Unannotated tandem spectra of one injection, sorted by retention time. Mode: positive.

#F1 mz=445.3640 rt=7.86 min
445.3667  1.00; 139.0755  0.28; 163.1430  0.19; 296.9906  0.16; 307.3128  0.13; 195.0364  0.13; 429.0868  0.12; 217.1260  0.11; 135.1169  0.11; 341.0197  0.11

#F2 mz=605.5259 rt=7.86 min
605.5225  1.00; 411.0510  0.25; 217.0175  0.21; 335.1759  0.16; 59.0634  0.15; 271.2018  0.08; 569.4413  0.04; 217.0378  0.04; 223.0533  0.03; 343.0856  0.03

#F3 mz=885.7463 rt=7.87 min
827.6904  1.00; 885.7366  0.18; 184.0735  0.14; 825.6745  0.03; 826.6613  0.02

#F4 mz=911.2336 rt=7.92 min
852.6836  1.00; 911.2375  0.98; 853.6872  0.19; 184.0735  0.12; 371.1021  0.08; 355.0732  0.07; 357.0650  0.06; 373.1008  0.06; 372.1026  0.06; 356.0694  0.05

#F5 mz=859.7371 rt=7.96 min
801.6815  1.00; 184.0739  0.17; 859.7338  0.16

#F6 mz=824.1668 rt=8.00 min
764.5913  1.00; 640.5977  0.76; 765.5942  0.20; 641.5988  0.12; 824.1553  0.04; 618.6281  0.03

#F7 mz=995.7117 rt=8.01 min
801.6799  1.00; 995.7136  0.38; 184.0731  0.12; 935.6319  0.02; 799.1172  0.01

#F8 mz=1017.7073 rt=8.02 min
823.6645  1.00; 1017.7139  0.19; 764.5914  0.14; 640.6078  0.02; 957.6111  0.01; 957.6373  0.01; 640.5840  0.01; 411.0580  0.01; 957.4932  0.01; 987.6335  0.01

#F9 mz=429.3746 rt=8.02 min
429.3740  1.00; 165.0910  0.24; 371.0459  0.23; 195.0361  0.09; 329.0064  0.05; 401.3498  0.05; 191.1062  0.04; 219.1402  0.03; 175.1149  0.02; 295.1907  0.02

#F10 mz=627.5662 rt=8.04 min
627.5617  1.00; 59.0625  0.30; 313.2745  0.07; 609.5933  0.04; 327.2547  0.02; 410.3324  0.02; 328.2534  0.02; 609.6144  0.02; 577.5242  0.02; 339.2900  0.01

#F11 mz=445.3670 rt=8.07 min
445.3684  1.00; 387.1045  0.35; 251.1157  0.17; 195.0371  0.15; 316.9977  0.12; 217.0219  0.10; 139.0751  0.04

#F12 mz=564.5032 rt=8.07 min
547.4769  1.00; 221.1157  0.45; 277.1797  0.41; 193.1206  0.31; 165.0528  0.24; 491.4212  0.20; 529.4540  0.19; 519.4715  0.18; 179.1072  0.15; 491.3991  0.14

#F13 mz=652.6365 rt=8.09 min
652.6337  1.00; 59.0629  0.22; 355.2848  0.11; 617.5493  0.10; 463.3760  0.07; 379.2824  0.06; 339.2908  0.06; 435.3394  0.04; 576.5729  0.04; 635.5704  0.04

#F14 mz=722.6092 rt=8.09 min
369.3513  1.00; 669.5552  0.26; 59.0636  0.15; 687.6015  0.13; 607.5746  0.11; 581.5452  0.08; 687.5583  0.07; 321.2091  0.05; 662.4360  0.04; 607.5641  0.04

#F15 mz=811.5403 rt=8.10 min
617.5090  1.00; 811.5381  0.68; 217.0176  0.37; 793.6695  0.27; 631.6219  0.12; 617.1787  0.07; 262.2521  0.04; 613.6082  0.04; 263.2582  0.03; 184.0761  0.02

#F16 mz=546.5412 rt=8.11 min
546.5466  1.00; 151.0974  0.50; 529.5215  0.08; 133.0889  0.05; 89.0611  0.05; 333.2963  0.03; 347.3245  0.02; 291.2291  0.02; 529.4713  0.02; 109.0983  0.01

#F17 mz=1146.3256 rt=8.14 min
1146.3228  1.00; 371.1003  0.14; 355.0697  0.13; 1111.2804  0.12; 429.0870  0.11; 445.1197  0.09; 503.1068  0.04; 281.0505  0.03; 341.0173  0.03; 519.1370  0.02

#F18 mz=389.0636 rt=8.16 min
195.0361  1.00; 116.9688  0.33; 371.0580  0.22; 389.0643  0.10; 134.9788  0.04; 152.9902  0.03; 345.0235  0.02; 329.0043  0.02

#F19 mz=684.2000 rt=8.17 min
684.2018  1.00; 429.0878  0.32; 341.0189  0.17; 355.0712  0.13; 221.0853  0.05; 359.0287  0.04; 281.0539  0.03; 400.9828  0.03; 266.9978  0.03; 295.1006  0.02

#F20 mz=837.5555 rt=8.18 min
778.6070  1.00; 654.6152  0.48; 834.9901  0.03

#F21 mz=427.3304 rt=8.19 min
427.3245  1.00; 344.9836  0.31; 162.9474  0.25; 264.2697  0.15; 262.9819  0.12; 418.3248  0.11; 263.0107  0.09; 217.0181  0.05; 180.9576  0.05; 418.8243  0.04

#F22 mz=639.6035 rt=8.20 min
604.5369  1.00; 340.2924  0.13; 339.2898  0.11; 603.5321  0.04; 622.5461  0.03; 342.3071  0.02; 338.2758  0.02; 337.2736  0.02; 341.3056  0.02

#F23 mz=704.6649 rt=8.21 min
704.6625  1.00; 59.0633  0.12; 646.6142  0.02; 628.5934  0.02; 630.4824  0.01; 687.5549  0.01; 369.3484  0.01; 628.6113  0.01; 184.0701  0.01

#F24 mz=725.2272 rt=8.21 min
725.2314  1.00; 195.0363  0.34; 651.2177  0.26; 59.0660  0.21; 665.0208  0.09; 643.5458  0.09; 59.0739  0.04; 665.0008  0.03

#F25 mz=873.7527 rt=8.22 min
815.6974  1.00; 873.7480  0.18; 184.0734  0.16

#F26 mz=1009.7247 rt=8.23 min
815.6968  1.00; 1009.7256  0.25; 184.0737  0.11

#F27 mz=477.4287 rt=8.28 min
421.3602  1.00; 149.0621  0.58; 420.3390  0.56; 167.0672  0.30; 107.0496  0.26; 150.0617  0.20; 195.0334  0.19; 460.2994  0.16; 165.1182  0.16; 108.0514  0.10

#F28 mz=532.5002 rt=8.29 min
476.4173  1.00; 149.0616  0.57; 420.3615  0.49; 419.3506  0.40; 475.4035  0.37; 107.0497  0.36; 167.0703  0.33; 515.3589  0.29; 168.0723  0.19; 420.3417  0.19

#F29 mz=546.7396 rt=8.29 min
529.4624  1.00; 276.1725  0.20; 261.1451  0.18; 219.1726  0.11; 161.0968  0.10; 473.4160  0.07; 235.1752  0.05; 220.1078  0.05; 219.1013  0.05; 329.2990  0.05

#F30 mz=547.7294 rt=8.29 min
475.4111  1.00; 419.3502  0.86; 530.4664  0.73; 149.0602  0.30; 167.0697  0.17; 531.4634  0.12; 531.4862  0.12; 236.1729  0.09; 107.0512  0.08; 277.1749  0.08

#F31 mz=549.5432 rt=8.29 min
420.3548  1.00; 476.4167  0.94; 149.0600  0.66; 419.3512  0.47; 167.0704  0.38; 475.4134  0.31; 532.4786  0.27; 150.0633  0.27; 107.0503  0.25; 168.0734  0.15

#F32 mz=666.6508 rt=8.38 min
666.6442  1.00; 631.5628  0.52; 369.3486  0.21; 648.6279  0.16; 59.0625  0.06; 337.2706  0.06; 630.6135  0.05; 649.5753  0.03; 448.3909  0.03; 311.2913  0.03

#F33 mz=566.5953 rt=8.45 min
566.5956  1.00; 59.0630  0.22; 372.0495  0.15; 195.0383  0.13; 549.5594  0.10; 196.0351  0.03; 165.0513  0.03; 549.5892  0.03; 371.0493  0.01; 371.0656  0.01

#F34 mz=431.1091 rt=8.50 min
237.0823  1.00; 195.0363  0.75; 431.1076  0.19; 116.9687  0.16; 134.9792  0.07; 152.9865  0.02; 310.9865  0.02

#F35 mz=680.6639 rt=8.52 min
680.6641  1.00; 59.0634  0.25; 663.4506  0.10; 604.6013  0.06; 607.3912  0.03; 381.2982  0.02; 551.3313  0.02; 383.3175  0.02; 495.2668  0.02; 264.2674  0.02

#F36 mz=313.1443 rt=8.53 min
149.0220  1.00; 91.0552  0.80; 205.0876  0.21; 227.1674  0.21; 105.0304  0.16; 239.0728  0.11; 222.7834  0.07; 222.8888  0.07; 62.9877  0.05

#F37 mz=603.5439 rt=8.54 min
603.5420  1.00; 59.0625  0.12; 161.0683  0.03; 409.0833  0.02

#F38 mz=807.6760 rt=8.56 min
807.6785  1.00; 645.5303  0.10; 645.5589  0.07; 701.4990  0.06; 747.5789  0.05; 747.5991  0.05; 59.0630  0.05; 745.5529  0.04; 747.6241  0.03; 747.5501  0.02

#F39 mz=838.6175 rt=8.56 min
644.5901  1.00; 838.6249  0.58; 217.0174  0.07; 658.6427  0.04; 791.5471  0.04; 626.9892  0.03; 820.7137  0.03; 820.6918  0.03; 761.5040  0.03; 655.6123  0.02

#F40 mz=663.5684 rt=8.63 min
645.6360  1.00; 663.5683  0.99; 369.3500  0.83; 278.2838  0.29; 279.2872  0.20; 607.3909  0.19; 551.3271  0.16; 495.2673  0.15; 295.2256  0.14; 627.6242  0.11

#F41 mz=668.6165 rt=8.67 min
633.5778  1.00; 369.3366  0.19; 339.2883  0.15; 650.6428  0.09; 651.5886  0.05; 651.3513  0.03; 650.6200  0.02; 395.3168  0.02; 632.6416  0.02; 632.5714  0.02

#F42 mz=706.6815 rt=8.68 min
706.6796  1.00; 59.0633  0.14; 630.6163  0.05; 409.3304  0.02; 601.5157  0.02; 407.3164  0.02; 262.2528  0.02; 648.6194  0.01; 671.5553  0.01; 411.3430  0.01

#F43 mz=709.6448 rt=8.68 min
59.0633  1.00; 709.6395  0.65; 668.3433  0.34; 692.4738  0.20; 668.2416  0.20; 674.5954  0.10; 667.2441  0.10; 60.0662  0.10; 133.0821  0.08; 313.2596  0.07

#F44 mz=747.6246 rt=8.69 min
747.6165  1.00; 459.2936  0.10; 59.0627  0.09; 347.1784  0.07; 630.6086  0.07; 403.2460  0.06; 553.3924  0.03; 553.4753  0.03; 291.1201  0.02; 233.1537  0.02

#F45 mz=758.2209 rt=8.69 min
758.2179  1.00; 281.0501  0.12; 503.1054  0.11; 429.0862  0.09; 341.0169  0.06; 355.0701  0.06; 415.0371  0.05; 299.0623  0.03; 221.0834  0.03; 295.1022  0.01

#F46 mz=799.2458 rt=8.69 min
799.2397  1.00; 411.0447  0.77; 217.0164  0.40; 605.0710  0.20; 59.0633  0.08; 587.0632  0.02; 393.0371  0.02; 796.7229  0.01

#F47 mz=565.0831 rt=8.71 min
371.0525  1.00; 195.0356  0.20; 329.0051  0.11; 565.0875  0.11; 310.9974  0.05; 353.0413  0.03; 268.9512  0.03; 116.9695  0.02; 547.3800  0.01

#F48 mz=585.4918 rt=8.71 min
585.4950  1.00; 195.0350  0.74; 197.0413  0.23; 116.9685  0.21; 59.0625  0.20; 196.0328  0.10

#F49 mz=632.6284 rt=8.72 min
632.6306  1.00; 614.6178  0.25; 266.2838  0.17; 284.2937  0.06; 268.2992  0.03; 630.5976  0.02; 307.2736  0.01; 366.3765  0.01; 629.7242  0.01; 614.6472  0.01

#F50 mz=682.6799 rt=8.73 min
682.6798  1.00; 59.0627  0.16; 665.4603  0.13; 619.6044  0.03; 665.4338  0.03; 647.5834  0.03; 624.4019  0.02; 265.2741  0.02; 497.2802  0.02; 680.4606  0.01

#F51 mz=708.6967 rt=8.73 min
708.6931  1.00; 667.3309  0.29; 667.2386  0.12; 59.0629  0.10; 411.3415  0.05; 632.6188  0.04; 673.5583  0.04; 691.4938  0.03; 549.4721  0.03; 684.6326  0.03

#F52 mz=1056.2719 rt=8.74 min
1056.2695  1.00; 371.1002  0.14; 355.0709  0.12; 445.1191  0.10; 429.0895  0.06; 341.0172  0.03; 281.0509  0.03; 1052.8726  0.02; 519.1347  0.02; 223.0624  0.01

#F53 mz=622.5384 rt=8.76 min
529.4563  1.00; 473.3980  0.51; 161.0955  0.34; 203.1073  0.31; 622.5331  0.27; 545.4516  0.19; 275.1611  0.18; 604.6054  0.17; 545.4718  0.17; 217.1610  0.12

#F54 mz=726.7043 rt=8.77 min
726.7056  1.00; 658.6099  0.17; 59.0631  0.14; 668.6170  0.08; 668.6520  0.06; 709.6108  0.05; 370.3573  0.03; 495.4400  0.03; 467.4113  0.03; 685.4092  0.03

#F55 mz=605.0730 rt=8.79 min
411.0457  1.00; 217.0175  0.86; 464.8467  0.04; 411.0849  0.03; 393.0273  0.02; 605.0790  0.02; 500.9327  0.01

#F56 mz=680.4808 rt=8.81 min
663.4515  1.00; 607.3859  0.34; 551.3220  0.26; 495.2650  0.18; 680.4887  0.09; 439.1986  0.05; 645.5800  0.04; 369.3572  0.03; 662.6458  0.03; 339.2984  0.02

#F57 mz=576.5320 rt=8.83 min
447.3848  1.00; 576.5290  0.99; 503.4504  0.98; 149.0598  0.38; 167.0685  0.20; 107.0502  0.20; 163.1151  0.08; 205.1245  0.07; 559.5063  0.05; 447.4106  0.05

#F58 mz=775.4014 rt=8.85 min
775.4045  1.00; 707.3625  0.53; 715.4510  0.17; 707.3938  0.08; 715.4911  0.05; 715.1229  0.03; 111.0902  0.01; 184.0718  0.01

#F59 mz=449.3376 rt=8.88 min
449.3433  1.00; 59.0633  0.27; 195.0298  0.15; 196.0446  0.14; 359.2085  0.11; 255.1155  0.09; 116.9675  0.08; 195.0430  0.06; 389.0599  0.03; 254.0853  0.02

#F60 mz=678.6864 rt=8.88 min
678.6862  1.00; 59.0631  0.15; 643.5541  0.09; 369.3520  0.08; 580.5328  0.07; 660.6576  0.05; 278.2824  0.02; 620.6258  0.02; 266.2886  0.01; 383.3314  0.01

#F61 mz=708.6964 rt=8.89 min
708.6949  1.00; 59.0633  0.13; 491.4071  0.07; 519.4396  0.06; 411.3461  0.05; 632.6282  0.05; 437.3677  0.02; 690.6739  0.02; 465.3887  0.02; 673.5989  0.01

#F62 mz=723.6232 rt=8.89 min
723.6203  1.00; 706.5029  0.29; 59.0631  0.19; 370.3593  0.07; 369.3513  0.04; 706.5811  0.03; 682.3547  0.02; 355.1844  0.02; 608.5678  0.02; 688.5682  0.02

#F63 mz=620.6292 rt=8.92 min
620.6313  1.00; 602.6224  0.31; 266.2854  0.18; 354.3705  0.15; 284.2935  0.07; 525.2041  0.06; 603.4108  0.05; 555.2497  0.03; 284.9743  0.01; 618.6733  0.01

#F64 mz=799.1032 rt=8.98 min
411.0455  1.00; 217.0174  0.51; 605.0723  0.34; 799.0960  0.14; 694.6031  0.08; 587.0580  0.03; 393.0338  0.03; 587.0763  0.02; 409.7636  0.02

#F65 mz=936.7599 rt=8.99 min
936.7515  1.00; 901.7209  0.78; 599.4989  0.26; 601.5154  0.14; 575.4991  0.08; 621.4829  0.06; 573.4847  0.05; 645.4844  0.03; 816.5319  0.03; 623.5022  0.03

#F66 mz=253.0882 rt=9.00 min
195.0368  1.00; 116.9691  0.83; 59.0637  0.37; 253.0881  0.11; 134.9793  0.06; 114.9519  0.04; 88.9372  0.04; 152.9900  0.03; 92.9304  0.01

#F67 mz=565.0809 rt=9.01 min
371.0523  1.00; 195.0364  0.20; 329.0079  0.15; 565.0767  0.09; 310.9974  0.05; 268.9484  0.03; 159.0166  0.02; 353.0503  0.02; 116.9706  0.02; 295.0024  0.02

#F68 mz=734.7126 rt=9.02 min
517.4247  1.00; 437.3585  0.94; 734.7047  0.86; 439.3776  0.70; 463.3749  0.42; 435.3459  0.38; 573.4829  0.38; 545.4546  0.36; 601.5114  0.35; 489.3918  0.31

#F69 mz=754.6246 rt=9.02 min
672.6244  1.00; 713.3806  0.56; 754.6282  0.31; 713.5535  0.05; 694.6177  0.04; 712.3729  0.04; 713.5814  0.03; 523.4532  0.02; 737.5109  0.02; 712.3922  0.02

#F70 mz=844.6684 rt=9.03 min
844.6683  1.00; 195.0356  0.79; 827.7087  0.16; 632.6332  0.07; 116.9697  0.06; 549.4837  0.05; 599.4982  0.05; 573.4844  0.05; 786.5783  0.03; 571.4833  0.03

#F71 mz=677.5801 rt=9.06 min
659.6476  1.00; 617.1788  0.90; 677.5769  0.84; 579.5367  0.22; 262.2506  0.14; 59.0638  0.13; 616.1663  0.09; 290.2834  0.08; 641.6442  0.08; 263.2530  0.06

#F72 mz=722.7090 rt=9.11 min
722.7086  1.00; 59.0635  0.17; 646.6473  0.05; 369.3502  0.03; 704.6849  0.01; 425.3613  0.01; 664.6704  0.01; 720.3831  0.01; 477.3940  0.01; 278.2852  0.01

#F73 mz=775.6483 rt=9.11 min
775.6506  1.00; 59.0639  0.15; 715.4483  0.11; 709.3855  0.10; 184.0699  0.02; 445.1992  0.02; 295.1039  0.02; 733.4648  0.02; 371.1147  0.02; 195.0354  0.02

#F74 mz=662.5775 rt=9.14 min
627.6107  1.00; 369.3518  0.52; 662.5696  0.28; 645.5566  0.18; 645.6016  0.11; 347.3346  0.10; 360.3456  0.09; 346.3321  0.09; 626.6155  0.06; 367.3399  0.06

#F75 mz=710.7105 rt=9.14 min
710.7080  1.00; 59.0632  0.11; 493.4235  0.04; 439.3777  0.02; 652.6569  0.02; 708.4086  0.02; 342.2103  0.01; 341.2117  0.01; 411.3468  0.01; 634.6381  0.01

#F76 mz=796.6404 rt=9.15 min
796.6393  1.00; 573.4894  0.41; 525.3900  0.12; 501.3944  0.08; 523.3713  0.07; 499.3780  0.05; 779.6093  0.04; 184.0696  0.04; 161.1327  0.03; 523.4774  0.03

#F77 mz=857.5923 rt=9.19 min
857.5991  1.00; 195.0362  0.94; 762.5069  0.30; 797.4600  0.22; 792.5540  0.21; 774.5314  0.12; 598.4913  0.11; 774.5554  0.10; 822.5946  0.08; 546.4609  0.07

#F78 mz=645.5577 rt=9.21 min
369.3494  1.00; 645.5590  0.60; 367.3365  0.15; 277.2147  0.10; 627.6360  0.07; 147.1175  0.06; 253.0872  0.04; 628.4211  0.04; 161.1297  0.04; 205.2006  0.04

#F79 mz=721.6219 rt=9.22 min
721.6180  1.00; 59.0629  0.12; 365.3180  0.05; 451.2203  0.02; 580.5365  0.01; 686.6306  0.01; 686.6028  0.01; 369.3559  0.01; 370.3597  0.01; 451.2408  0.01

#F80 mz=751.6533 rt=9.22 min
751.6509  1.00; 59.0633  0.14; 710.3826  0.05; 691.5145  0.01; 365.1571  0.01

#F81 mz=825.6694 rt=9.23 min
825.6735  1.00; 552.5001  0.14; 767.4143  0.11; 765.5409  0.10; 551.4984  0.08; 59.0612  0.07; 767.4287  0.07; 758.2853  0.06; 743.6008  0.06; 712.5513  0.06

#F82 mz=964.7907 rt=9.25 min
964.7817  1.00; 929.7496  0.82; 601.5168  0.14; 649.5129  0.07; 647.4995  0.07; 627.5251  0.06; 603.5268  0.05; 860.5779  0.05; 602.5223  0.04; 902.5914  0.04

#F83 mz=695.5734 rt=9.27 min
580.5352  1.00; 695.5735  0.97; 369.3516  0.32; 579.5262  0.07; 678.5198  0.03; 327.2443  0.03; 327.2284  0.02; 147.1203  0.02; 135.1196  0.02; 257.2278  0.01

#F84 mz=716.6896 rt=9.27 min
716.6880  1.00; 59.0635  0.51; 714.3824  0.01

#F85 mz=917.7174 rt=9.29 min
917.7143  1.00; 882.7570  0.70; 600.5052  0.11; 602.5168  0.07; 599.4993  0.05; 259.0639  0.04; 604.5328  0.03; 601.5175  0.03; 864.7426  0.03; 881.7510  0.02

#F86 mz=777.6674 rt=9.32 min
777.6674  1.00; 59.0635  0.12; 680.6153  0.03; 578.5220  0.03; 775.1198  0.01; 641.6445  0.01; 775.1599  0.01; 571.4664  0.01; 717.5640  0.01; 719.4291  0.01

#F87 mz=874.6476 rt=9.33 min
680.6177  1.00; 874.6465  0.90; 217.0184  0.50; 857.7433  0.06; 195.0351  0.02; 574.4918  0.01; 615.4878  0.01; 575.5017  0.01

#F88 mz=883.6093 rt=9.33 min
195.0356  1.00; 883.6154  0.81; 779.5894  0.14; 574.4900  0.14; 866.6906  0.11; 689.5741  0.11; 573.4847  0.08; 572.4712  0.08; 600.5015  0.06; 571.4686  0.05

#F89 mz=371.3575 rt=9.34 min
371.3580  1.00; 195.0356  0.70; 116.9686  0.29; 329.0091  0.19; 310.9982  0.15; 148.1227  0.07; 59.0634  0.07; 268.9489  0.06; 230.2000  0.06; 353.0412  0.05

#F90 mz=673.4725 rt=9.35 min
370.3539  1.00; 371.3600  0.67; 638.6139  0.52; 369.3494  0.48; 161.1353  0.09; 673.4743  0.08; 190.1659  0.07; 358.3410  0.06; 303.2262  0.05; 245.2192  0.05

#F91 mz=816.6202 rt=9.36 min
756.5999  1.00; 696.5807  0.26; 337.2433  0.08; 369.3512  0.05; 758.5736  0.05; 754.5338  0.02; 184.0726  0.02; 355.2532  0.02; 757.6091  0.02; 647.5648  0.02

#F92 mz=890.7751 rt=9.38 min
855.7396  1.00; 890.7734  0.54; 577.5162  0.29; 599.5002  0.27; 573.4858  0.19; 837.7274  0.10; 261.2216  0.08; 617.5063  0.04; 575.5006  0.04; 873.7431  0.03

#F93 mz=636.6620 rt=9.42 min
636.6609  1.00; 618.6517  0.28; 268.2999  0.21; 368.3882  0.08; 286.3105  0.04; 619.6364  0.03; 601.5143  0.01; 562.5988  0.01; 634.6278  0.01

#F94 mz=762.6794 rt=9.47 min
575.5020  1.00; 489.3930  0.51; 465.3921  0.38; 603.5339  0.30; 463.3763  0.26; 467.4084  0.21; 573.4832  0.15; 491.4082  0.11; 547.4737  0.10; 745.6354  0.10

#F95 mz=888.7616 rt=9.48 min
888.7535  1.00; 871.7327  0.56; 589.4800  0.36; 615.4941  0.31; 577.5156  0.21; 591.4938  0.15; 601.5164  0.12; 575.5020  0.07; 569.4530  0.06; 277.2170  0.06

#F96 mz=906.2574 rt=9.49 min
906.2574  1.00; 429.0853  0.20; 355.0704  0.11; 341.0186  0.04; 281.0508  0.03; 870.7610  0.03; 221.0856  0.03; 503.1019  0.02; 603.5369  0.02; 902.9210  0.01

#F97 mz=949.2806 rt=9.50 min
949.2778  1.00; 59.0634  0.04; 617.5260  0.01; 946.2995  0.01; 889.1526  0.01

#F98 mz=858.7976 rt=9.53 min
547.4688  1.00; 549.4845  0.80; 195.0361  0.51; 575.5011  0.38; 841.6860  0.32; 599.5064  0.09; 573.4867  0.08; 823.6835  0.07; 196.0397  0.07; 613.4847  0.05

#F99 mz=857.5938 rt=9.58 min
857.5934  1.00; 195.0361  0.81; 792.5427  0.17; 797.4677  0.15; 59.0637  0.14; 774.5344  0.08; 762.4918  0.07; 663.5443  0.07; 822.5946  0.06; 762.5308  0.06

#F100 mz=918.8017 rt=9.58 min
883.7691  1.00; 918.7990  0.94; 601.5151  0.36; 603.5269  0.21; 599.5017  0.09; 605.5487  0.08; 619.5204  0.06; 865.7589  0.05; 618.5198  0.05; 627.5256  0.04

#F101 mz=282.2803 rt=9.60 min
282.2791  1.00; 180.9810  0.94; 195.0417  0.24; 247.2393  0.23; 95.0906  0.15; 198.9900  0.11; 102.9669  0.11; 121.0993  0.11; 159.9989  0.10; 135.1150  0.09

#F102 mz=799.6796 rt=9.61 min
411.0441  1.00; 217.0163  0.49; 605.0723  0.26; 799.6910  0.24; 782.6786  0.11; 717.6006  0.10; 782.6564  0.08; 195.0324  0.08; 606.0895  0.07; 512.3489  0.06

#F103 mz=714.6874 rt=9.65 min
714.6839  1.00; 59.0626  0.11; 441.3178  0.06; 195.0353  0.04; 551.4954  0.04; 679.5830  0.03; 313.2685  0.02; 109.1033  0.02; 654.1382  0.02; 581.5436  0.02

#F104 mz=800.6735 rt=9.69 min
800.6727  1.00; 577.5159  0.74; 527.4080  0.25; 501.3912  0.17; 161.1325  0.03; 499.3738  0.01; 783.6613  0.01; 412.0479  0.01

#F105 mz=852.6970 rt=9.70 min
852.7019  1.00; 845.6580  0.13; 579.5322  0.11; 835.6693  0.10; 817.6663  0.10; 834.7683  0.08; 507.4430  0.08; 770.6353  0.07; 531.4391  0.05; 533.4500  0.05

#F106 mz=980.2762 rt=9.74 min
980.2753  1.00; 429.0884  0.12; 503.1069  0.10; 355.0698  0.09; 281.0509  0.07; 341.0185  0.03; 221.0848  0.03; 415.0353  0.02; 963.2498  0.02; 295.1027  0.01

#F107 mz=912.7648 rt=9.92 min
912.7622  1.00; 601.5151  0.46; 603.5298  0.33; 895.7307  0.17; 577.5151  0.10; 625.5164  0.06; 899.7054  0.06; 599.5004  0.04; 613.4797  0.04; 575.4985  0.03

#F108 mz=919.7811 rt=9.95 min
574.4894  1.00; 902.7260  0.69; 573.4858  0.60; 598.4897  0.50; 622.4873  0.28; 648.5051  0.27; 597.4866  0.27; 600.5024  0.24; 624.5067  0.23; 621.4866  0.13

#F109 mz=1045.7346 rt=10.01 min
851.6945  1.00; 1045.7317  0.78; 195.0358  0.41; 850.6918  0.20; 849.6912  0.05; 985.6269  0.02; 116.9698  0.02; 217.0189  0.02; 623.5190  0.02; 823.6782  0.02

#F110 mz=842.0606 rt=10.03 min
824.7440  1.00; 824.7847  0.12; 540.4639  0.11; 552.5321  0.09; 806.7328  0.08; 630.0010  0.06; 743.0323  0.05; 195.0479  0.04; 599.5093  0.03; 575.4992  0.03

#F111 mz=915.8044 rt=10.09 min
604.5344  1.00; 603.5314  0.50; 898.7484  0.30; 602.5191  0.05; 616.4995  0.05; 601.5170  0.03; 599.4979  0.03; 615.4963  0.03; 606.5461  0.02; 659.4079  0.02

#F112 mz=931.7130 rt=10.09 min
849.6902  1.00; 931.7021  0.62; 914.8415  0.05; 773.6631  0.04; 604.5283  0.03; 603.5476  0.02; 606.5437  0.02; 69.0471  0.02; 896.8264  0.02; 834.5370  0.01

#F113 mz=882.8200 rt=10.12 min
561.4847  1.00; 865.7141  0.57; 563.4988  0.56; 800.6713  0.52; 864.8133  0.34; 623.4999  0.27; 585.4834  0.22; 609.4850  0.14; 625.5135  0.13; 583.4705  0.11

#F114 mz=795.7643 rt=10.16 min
522.4592  1.00; 496.4435  0.78; 578.5214  0.71; 550.4904  0.70; 521.4556  0.59; 495.4401  0.50; 524.4752  0.36; 549.4868  0.33; 577.5185  0.27; 523.4717  0.19

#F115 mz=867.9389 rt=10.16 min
547.4706  1.00; 549.4888  0.98; 521.4561  0.94; 575.5038  0.93; 523.4727  0.76; 603.5375  0.69; 577.5135  0.64; 550.4918  0.23; 265.2556  0.16; 580.5316  0.12

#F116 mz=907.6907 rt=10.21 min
825.6900  1.00; 907.7014  0.45; 429.3690  0.07; 445.3640  0.03; 430.3752  0.03; 890.7188  0.01; 577.5040  0.01; 889.7241  0.01

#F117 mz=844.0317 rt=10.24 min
826.7742  1.00; 549.4719  0.32; 544.5334  0.21; 546.5854  0.14; 564.5765  0.07; 544.5516  0.07

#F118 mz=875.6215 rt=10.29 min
577.5068  1.00; 576.5024  0.73; 601.5064  0.70; 578.5118  0.69; 602.5106  0.56; 858.7478  0.54; 600.5023  0.38; 575.4939  0.37; 579.5214  0.15; 603.5224  0.14

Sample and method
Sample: run type: pooled QC; method: positive ion mode
Title: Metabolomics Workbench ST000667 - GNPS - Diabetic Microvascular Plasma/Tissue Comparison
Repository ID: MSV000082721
